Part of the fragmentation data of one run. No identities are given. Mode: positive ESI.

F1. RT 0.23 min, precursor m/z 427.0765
279.0388 100
261.0279 41
219.0177 20
189.0063 18
237.0277 14
170.9962 14
177.0065 12
201.0076 11
158.9965 10
203.0220 9
280.0418 8
143.0010 8
185.0121 8
213.0068 7
98.9758 6
297.0496 5
161.0124 5
194.9984 4
321.0506 4
140.9852 4
262.0311 4
231.0170 3

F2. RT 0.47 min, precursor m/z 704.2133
365.1054 100
362.0967 15
366.1082 11
163.0596 5

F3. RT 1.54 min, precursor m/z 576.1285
254.0329 100
415.0815 73
236.0213 43
397.0702 41
272.0440 26
327.1030 25
210.0442 24
228.0552 20
218.0118 20
345.1122 19
105.0334 17
416.0828 16
192.0317 15
255.0366 10
353.0819 9
346.1158 7
174.0195 7
398.0756 6
510.0514 6
296.0421 6
371.0933 5
309.0906 5

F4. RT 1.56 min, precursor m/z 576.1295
254.0337 100
415.0808 98
236.0238 47
327.1035 33
397.0744 30
272.0440 28
210.0418 26
218.0127 20
228.0558 19
255.0378 19
345.1115 16
416.0866 16
105.0335 14
398.0732 14
371.0943 13
192.0332 13
174.0211 12
276.9996 10
180.0656 8
471.0380 7
278.0309 6
358.0641 5

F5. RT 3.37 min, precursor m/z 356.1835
184.0726 100
104.1077 23
125.0005 15
173.1170 15
86.0977 6
185.0761 6
166.0605 5
174.1184 4
356.1886 4
338.1759 3
105.1115 3

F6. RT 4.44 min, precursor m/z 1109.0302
415.2350 100
212.1019 46
1109.0339 45
211.1443 32
951.4557 30
950.9579 30
416.2378 23
951.9571 17
183.1477 17
316.1505 14
845.4088 13
527.2467 12
952.4633 12
546.2739 11
318.1836 11
737.3842 11
422.2400 9
845.9164 8
413.2032 8
309.1559 8
624.3023 8
1007.5064 7

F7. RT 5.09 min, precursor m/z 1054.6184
1054.6188 100
292.1292 68
647.3419 66
227.1757 51
136.0755 47
421.1722 41
441.3089 35
428.2128 33
648.3407 33
518.2969 31
405.2153 27
390.2405 25
299.1723 23
199.1783 21
619.3405 20
157.1350 20
211.1457 20
258.1078 20
324.2272 18
464.7551 17
907.4834 16
956.5439 16

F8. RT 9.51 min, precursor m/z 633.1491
633.1503 100
357.0659 22
301.0621 10
355.0717 10
356.0716 10
225.0519 9
287.0087 8
223.0637 7
299.0602 7
224.0640 6
360.0331 5
285.0090 5
300.0599 4
373.0993 4
73.0462 4
371.1031 4
226.0520 4
359.0335 3
358.0737 3
91.0590 3
361.0201 3
631.4886 2

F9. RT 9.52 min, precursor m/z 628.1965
355.0696 100
299.0595 69
223.0632 54
285.0093 43
356.0722 36
359.0305 26
225.0429 21
357.0684 19
371.1010 18
301.0590 14
300.0664 13
297.0818 11
281.0508 11
372.1037 9
224.0645 9
167.0533 9
429.0874 9
286.0116 9
149.0450 8
373.0821 7
341.0179 7
445.1191 6

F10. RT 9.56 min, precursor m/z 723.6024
723.6014 100

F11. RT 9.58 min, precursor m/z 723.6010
723.6011 100

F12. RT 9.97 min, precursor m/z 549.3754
549.3771 100
461.3207 18
195.1001 16
355.2843 15
439.3417 11
321.1694 10
546.4894 6
462.3264 6
109.1027 6
356.2874 5
377.2668 5
299.1851 4
95.0862 4
547.4836 4
282.2770 4

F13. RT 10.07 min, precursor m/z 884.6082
884.6074 100

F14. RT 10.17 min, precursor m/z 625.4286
622.0292 100
623.0322 26
540.0052 14
477.9872 4
558.0162 3
475.9913 3
455.9867 3
393.9698 3
415.9728 2

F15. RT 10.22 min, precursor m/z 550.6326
550.6287 100
296.2594 11
282.2785 10
299.3011 4

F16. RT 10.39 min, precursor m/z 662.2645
493.3503 100
494.3548 26
521.4550 25
522.4609 9
243.1565 9
265.1373 7
195.0912 6
355.2844 6
383.3093 5
495.3568 4
411.3435 4
184.0719 4
551.3341 3
405.3026 3
607.3851 3
377.2667 3
495.3157 3

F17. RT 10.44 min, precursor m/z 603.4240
603.4239 100
409.3295 11
515.3713 10
321.1649 10
195.1005 9
601.5296 8
319.2270 6
410.3344 5
519.3636 5
516.3729 5
601.4292 4
285.2448 3
493.3870 3
383.3094 3

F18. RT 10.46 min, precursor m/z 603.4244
603.4274 100
601.5286 25
319.2243 12
321.1648 10
195.0977 10
409.3362 9
515.3699 9
109.1033 9
493.3928 6
365.1096 6
431.3175 4
320.2232 4
375.2359 4
155.1086 3

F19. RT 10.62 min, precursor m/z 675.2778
184.0728 100
507.3654 48
508.3693 11
185.0739 6
509.3671 4
397.3281 3
243.1575 3
365.0965 3
419.3185 2

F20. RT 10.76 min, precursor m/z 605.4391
605.4409 100
411.3485 12
521.3824 11
603.4468 10
195.0974 9
321.2387 8
349.1958 7
489.3557 6
602.5280 6
433.3273 4
467.3755 4
517.3905 4
603.4091 4
109.1008 4
405.2963 3
461.3197 3
127.1145 3
99.0825 3
377.2705 3
223.1311 3

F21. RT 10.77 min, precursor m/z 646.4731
646.4720 100
319.2237 56
643.4575 27
473.3256 24
644.4603 22
529.3889 15
327.2541 15
293.2102 13
557.4202 13
530.3881 12
320.2291 10
507.4041 10
481.2184 9
521.3763 8
275.2029 8
355.2802 7
155.1428 6
354.2775 6
353.2704 6
153.1281 6
537.2690 6
419.2751 6

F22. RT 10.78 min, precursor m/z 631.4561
631.4545 100
350.2053 10
515.3674 7
349.2000 6
409.3322 5
629.4371 5
543.4103 5
437.3659 5
132.1027 4
365.1113 4

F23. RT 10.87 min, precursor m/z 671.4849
671.4845 100
319.2234 18
184.0731 18
507.4016 15
353.2692 9
445.2951 8
669.4688 7
583.4378 7
283.2649 4
547.3895 4
262.1485 3
533.4086 3

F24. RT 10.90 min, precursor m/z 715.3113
547.3974 100
548.3998 32
195.0892 8
549.4074 6
297.2093 5
437.3651 5
459.3421 4
319.1909 3
243.1605 3
265.1391 2
550.3979 2
573.4061 2
355.2860 2
713.5192 2

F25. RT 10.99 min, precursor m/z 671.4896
671.4853 100
317.2076 13
319.2260 13
184.0747 11
669.4737 11
585.4451 10
583.4349 8
535.3854 7
283.2603 7
155.1455 6
555.4006 6
355.2766 6
600.4274 6
471.3048 5

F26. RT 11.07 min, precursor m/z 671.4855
671.4847 100
317.2121 16
629.3890 8
583.4392 8
383.3168 8
311.2949 7
356.2872 7
535.3988 7
536.3983 5
355.2822 5
584.4285 5
630.3737 5
387.3438 5
319.2171 5
184.0704 4
669.5842 4
445.2874 4
443.2727 4
386.3430 4
318.2140 4

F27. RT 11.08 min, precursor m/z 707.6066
707.6063 100
705.5892 8
536.4048 2
647.4798 1
535.3998 1
649.5010 1
537.4033 1
383.3123 1

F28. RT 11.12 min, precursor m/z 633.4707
633.4707 100
630.5563 9
377.2305 7
195.0973 5
631.4821 5
109.1023 4
461.3582 4
517.3820 3
439.3767 3
440.3795 3
355.2900 3

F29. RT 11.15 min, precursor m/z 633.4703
633.4692 100
630.5623 7
195.0974 6
439.3761 6
365.1096 5
489.3616 4
631.5656 4
405.2594 4
631.4521 4
461.3222 4
355.2812 3
549.4175 3
109.0998 3

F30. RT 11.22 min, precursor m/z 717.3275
549.4120 100
550.4174 37
411.3474 10
551.4199 10
195.0877 5
299.2227 5
412.3514 5
433.3224 4
715.5053 3
271.1885 3
383.3148 3
293.1689 2
321.2028 2

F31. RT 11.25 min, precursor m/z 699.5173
699.5190 100
293.2097 15
419.2730 9
549.4100 7
611.4689 6
319.2234 5
173.0794 5
407.3228 5
612.4675 5
613.4785 4
697.5077 4
408.3196 3
339.2894 3
645.3649 3
273.1902 2
311.2918 2
443.2731 2

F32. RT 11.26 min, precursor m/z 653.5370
355.2848 100
407.3141 25
547.4719 23
356.2878 22
563.4706 15
409.3336 11
211.2023 9
124.0853 8
548.4723 7
145.0828 7
408.3292 7
423.3117 6
357.2910 5
263.2366 5
123.1173 5
279.2315 5
95.0851 5
424.3108 5
650.5016 4
651.4941 4
126.0646 4
99.0813 4

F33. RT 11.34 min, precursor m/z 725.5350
725.5350 100
319.2244 17
445.2924 11
637.4819 8
685.4331 7
575.4271 5
407.3152 3
320.2277 3
723.5037 3
686.4447 3
423.3159 2
638.4843 2
576.4297 2
429.2992 2
447.3101 2

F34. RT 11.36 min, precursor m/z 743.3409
575.4287 100
576.4319 25
465.3950 6
601.4450 6
195.0867 5
577.4355 4
487.3879 4
741.5255 4
297.2044 4
335.2101 3
740.5081 3
271.1923 3
673.4979 3
333.2045 2
383.3148 2
319.1868 2

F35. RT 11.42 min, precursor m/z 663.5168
661.5016 100
663.5164 56
573.4499 11
495.2667 10
660.5273 10
279.1945 9
293.2065 7
439.1949 6
551.3320 6
496.2726 6
311.2940 6
575.4651 5
369.3004 4
383.3189 4
405.2705 4
265.1795 4
660.4930 4
421.2904 3
552.3220 3
261.2304 3
121.0999 3
433.3305 3

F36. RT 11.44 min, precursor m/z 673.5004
673.5012 100
291.1948 14
319.2217 6
417.2621 6
263.1630 5
184.0731 5
419.2813 4
321.2371 4
383.3148 4
355.2889 4

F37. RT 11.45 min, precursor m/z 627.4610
627.4601 100
624.0346 13
561.4476 12
517.4221 12
327.2529 11
563.4241 9
183.1728 6
405.2987 6
349.2348 5
518.4350 4
406.3042 4
562.4521 4
539.4000 3
427.2778 3
564.4271 3

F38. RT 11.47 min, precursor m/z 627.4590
627.4596 100
327.2545 12
517.4240 11
405.2993 7
539.4059 6
624.0361 6
349.2374 6
427.2788 5
561.4496 5
518.4246 5
328.2535 3
183.1719 3
563.4348 3
301.2172 3
625.3085 2
625.4048 2
540.4164 2
383.3177 2
406.3015 2
517.3823 2
428.2781 2

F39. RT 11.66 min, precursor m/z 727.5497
727.5493 100
685.4359 11
725.5331 9
447.3123 7
321.2393 6
293.2072 4
577.4429 4
317.2086 3
686.4354 3
640.4917 3
639.5060 3
612.4642 3
448.3157 2
578.4409 2
611.4584 2
471.3085 2
405.2983 2
662.5052 2
109.1021 2
443.2818 1
319.2272 1
687.4471 1

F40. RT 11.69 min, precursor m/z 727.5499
727.5479 100
685.4357 11
725.5323 11
321.2402 8
577.4431 8
447.3080 6
319.2250 6
686.4415 6
639.4951 5
409.3348 4
578.4533 3
611.4569 2
579.4372 2
473.3195 2
407.3181 2
640.4966 2
173.0793 2
317.2109 2
425.3292 2
431.3209 2
661.5023 2
471.3111 2

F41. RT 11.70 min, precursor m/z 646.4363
577.4448 100
578.4476 34
327.2528 8
579.4498 7
383.3218 7
349.2329 5
439.3832 5
328.2562 5
433.3409 4
411.3548 4
643.4677 4

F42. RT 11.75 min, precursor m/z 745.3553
577.4442 100
578.4465 36
743.5343 10
551.3223 7
607.3977 7
603.4525 6
742.5573 6
321.1988 5
495.2705 5
461.3537 5
439.3772 5
677.5284 5
579.4529 4
195.0825 4

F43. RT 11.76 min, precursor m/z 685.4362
685.4362 100

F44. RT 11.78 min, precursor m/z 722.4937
685.4360 100
607.3911 41
551.3290 40
495.2669 34
663.4540 29
686.4385 26
608.3945 17
552.3328 14
664.4586 12
496.2688 10
439.2036 6
665.4637 4
609.3993 3
553.3387 3
319.2263 2

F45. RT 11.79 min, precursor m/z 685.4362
685.4361 100

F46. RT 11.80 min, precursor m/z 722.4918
685.4365 100
551.3289 71
607.3922 70
495.2667 61
663.4544 53
608.3936 28
552.3307 27
664.4564 26
686.4390 25
496.2695 18
439.2050 11
665.4611 6
609.3976 6
553.3363 5
497.2733 4
440.2085 2

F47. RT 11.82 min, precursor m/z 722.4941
685.4359 100
551.3272 50
495.2643 44
607.3935 39
663.4556 31
686.4388 23
608.3943 19
552.3323 17
664.4561 12
496.2680 11
439.2044 8
609.4008 5
440.2095 3
553.3420 3
409.3279 3
497.2709 2
617.5147 2
665.4802 2

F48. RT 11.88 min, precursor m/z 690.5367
690.5370 100
687.4447 47
603.4621 20
433.2962 14
687.5201 14
629.4763 13
601.4767 12
321.2413 11
307.2238 10
397.3301 9
419.2753 9
688.4429 8
602.4783 8
293.2063 8
279.1971 7
604.4570 7
687.1348 7
688.5142 6
686.4268 6
461.3273 5
579.5040 5

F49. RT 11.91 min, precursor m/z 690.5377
690.5341 100
687.4445 42
601.4842 25
293.2098 22
603.4598 14
321.2422 13
433.2922 12
419.2776 12
629.4727 9
604.4604 9
355.2878 7
688.4518 6
369.2979 6
397.3292 5
630.4783 5

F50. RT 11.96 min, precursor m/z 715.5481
715.5490 100
319.2220 15
649.4963 10
650.5032 6
563.4697 5
627.4908 5
629.4755 5
599.4639 4
713.5317 4
445.2973 3
320.2240 3
713.6341 3
473.3312 3
397.3327 3
713.4899 2
613.4720 2

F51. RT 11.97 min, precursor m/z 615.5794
615.5805 100
615.4898 5

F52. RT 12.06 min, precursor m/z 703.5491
703.5485 100
701.5302 12
321.2399 10
587.4616 7
293.2083 6
475.3376 6
383.3167 4
322.2415 2
588.4690 2
476.3401 2
447.3066 2
531.4023 2
319.2238 1
565.4861 1
453.3597 1
384.3165 1
411.3444 1
559.4280 1
95.0860 1
615.4999 1
294.2151 1
589.4688 1

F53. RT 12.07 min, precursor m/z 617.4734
617.4750 100
615.5811 97
615.4949 49
540.0081 25
477.9941 23
558.0133 19
335.2210 9
479.4125 8
313.2322 8

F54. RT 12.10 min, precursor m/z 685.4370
685.4360 100
615.4984 41
616.4986 20
617.5043 9
682.5141 6
618.4746 4
683.4339 3
411.3456 3
251.1276 3

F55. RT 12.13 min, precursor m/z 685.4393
685.4352 100
617.4771 24
615.4961 12
618.4788 9
383.3204 6
682.5187 5
411.3551 4
616.4991 4
384.3186 3
549.4820 2
683.4537 2

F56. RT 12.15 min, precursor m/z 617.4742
617.4736 100
615.5788 28
507.4434 11
615.4938 9
353.2672 7
508.4485 7
529.4291 6
540.0029 6
558.0167 6
409.3352 5
327.2544 4
313.2447 4

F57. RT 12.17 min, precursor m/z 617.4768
617.4742 100
615.5836 48
540.0078 25
615.4980 18
477.9892 13
507.4374 8
393.9758 8
313.2337 7
353.2674 7

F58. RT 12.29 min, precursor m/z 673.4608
605.4747 100
606.4792 42
411.3417 9
607.4786 7
671.5087 5
355.2919 5
383.3148 4
377.2627 4
433.3290 4
412.3537 3
123.0398 3
603.4858 3
127.1102 3
405.2961 3

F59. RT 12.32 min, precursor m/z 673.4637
605.4758 100
606.4792 42
607.4843 9
355.2827 5
670.5129 4
433.3277 4
461.3605 4
377.2637 4
383.3159 4
671.5149 4
181.0824 3
439.3836 3
127.1111 3
411.3473 3
603.4988 3
467.4084 3
99.0794 3
327.2529 3
412.3480 3
123.0426 2
671.6014 2
671.3572 2

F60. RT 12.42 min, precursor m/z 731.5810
731.5801 100
729.5641 90
319.2237 15
321.2404 7
411.3455 7
642.5154 5
643.5258 4
409.3333 4
473.3222 4
291.1904 4
449.3226 3
613.4750 3
729.4313 3
445.2880 3
641.5208 3
320.2231 3
435.3466 3
475.3339 3
615.5074 3
323.2483 2

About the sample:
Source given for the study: food metagenome
Mass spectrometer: maXis
Study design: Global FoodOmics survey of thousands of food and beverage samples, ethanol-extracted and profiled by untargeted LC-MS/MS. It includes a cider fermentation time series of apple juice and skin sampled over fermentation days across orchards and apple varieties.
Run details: extract: ethanol-water; material: beverage; method: C18 reverse phase, positive ESI, maXis Impact HD
Dataset: GFOP - Food - Plate1-26;28
Repository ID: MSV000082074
